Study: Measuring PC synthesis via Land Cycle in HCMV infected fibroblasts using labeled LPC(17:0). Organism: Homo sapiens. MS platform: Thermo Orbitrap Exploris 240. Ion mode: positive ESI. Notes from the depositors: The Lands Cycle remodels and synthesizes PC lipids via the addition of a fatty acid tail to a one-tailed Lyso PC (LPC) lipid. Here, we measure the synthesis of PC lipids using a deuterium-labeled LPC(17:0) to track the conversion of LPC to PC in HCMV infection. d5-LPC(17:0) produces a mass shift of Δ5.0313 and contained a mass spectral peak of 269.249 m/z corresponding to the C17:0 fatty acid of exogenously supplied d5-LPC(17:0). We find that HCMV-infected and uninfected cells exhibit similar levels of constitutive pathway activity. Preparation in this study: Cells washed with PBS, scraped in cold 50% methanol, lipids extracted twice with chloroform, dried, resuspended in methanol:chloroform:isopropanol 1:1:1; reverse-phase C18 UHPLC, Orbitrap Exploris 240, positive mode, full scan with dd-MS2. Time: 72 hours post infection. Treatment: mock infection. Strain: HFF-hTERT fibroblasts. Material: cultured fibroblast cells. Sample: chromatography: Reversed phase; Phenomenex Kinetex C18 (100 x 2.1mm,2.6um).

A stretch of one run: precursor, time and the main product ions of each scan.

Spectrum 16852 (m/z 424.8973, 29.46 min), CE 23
mz,intensity
102.9071,913
106.0147,908
235.8866,849
289.1304,999
301.2586,901

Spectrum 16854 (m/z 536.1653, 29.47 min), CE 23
mz,intensity
176.1946,290
208.0202,260
281.0480,296
299.0620,999
415.0363,577
503.1057,602

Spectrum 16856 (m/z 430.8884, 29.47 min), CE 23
mz,intensity
62.0239,371
71.0658,299
71.9800,330
175.1385,365
233.0542,470
343.0143,386
352.1057,354
353.8080,341
361.0267,999

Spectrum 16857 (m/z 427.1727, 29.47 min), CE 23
mz,intensity
50.9088,184
109.0120,184
197.1353,216
197.9973,221
208.8838,193
284.2067,187
305.9525,204
427.1730,999

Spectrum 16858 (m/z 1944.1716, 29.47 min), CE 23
mz,intensity
178.8112,738
184.3745,914
228.8479,909
336.1414,806
347.2311,999
367.5311,809
370.0247,865
968.7543,925
1041.7715,869
1508.2462,949

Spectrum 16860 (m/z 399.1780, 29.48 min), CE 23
mz,intensity
53.9294,28
63.8884,23
88.9782,23
104.0199,27
115.9418,22
202.8223,29
334.0983,24
338.3887,27
343.6982,26
399.1776,999

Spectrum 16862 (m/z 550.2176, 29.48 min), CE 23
mz,intensity
59.0119,999
86.0978,615
164.7956,600
269.7028,605

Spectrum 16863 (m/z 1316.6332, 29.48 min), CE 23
mz,intensity
164.1089,779
236.7482,782
263.0760,822
280.1354,851
322.1536,793
432.0436,908
776.0351,797
819.4230,837
1113.7261,999
1159.4703,869

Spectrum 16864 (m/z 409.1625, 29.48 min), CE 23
mz,intensity
69.9898,328
140.0759,321
164.0754,283
178.9935,302
271.3158,276
276.3177,332
409.1617,999

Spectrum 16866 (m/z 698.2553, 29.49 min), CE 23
mz,intensity
193.8412,491
221.0844,999
225.0432,618
239.0947,920
295.1023,966
369.1232,950

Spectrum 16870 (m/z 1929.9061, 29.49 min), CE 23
mz,intensity
158.5583,734
189.5676,768
281.6621,999
543.2095,866
608.8331,825
621.0320,781
938.5180,912

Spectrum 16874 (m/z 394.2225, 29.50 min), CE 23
mz,intensity
55.0052,832
200.1027,999
209.7695,860
351.7300,978
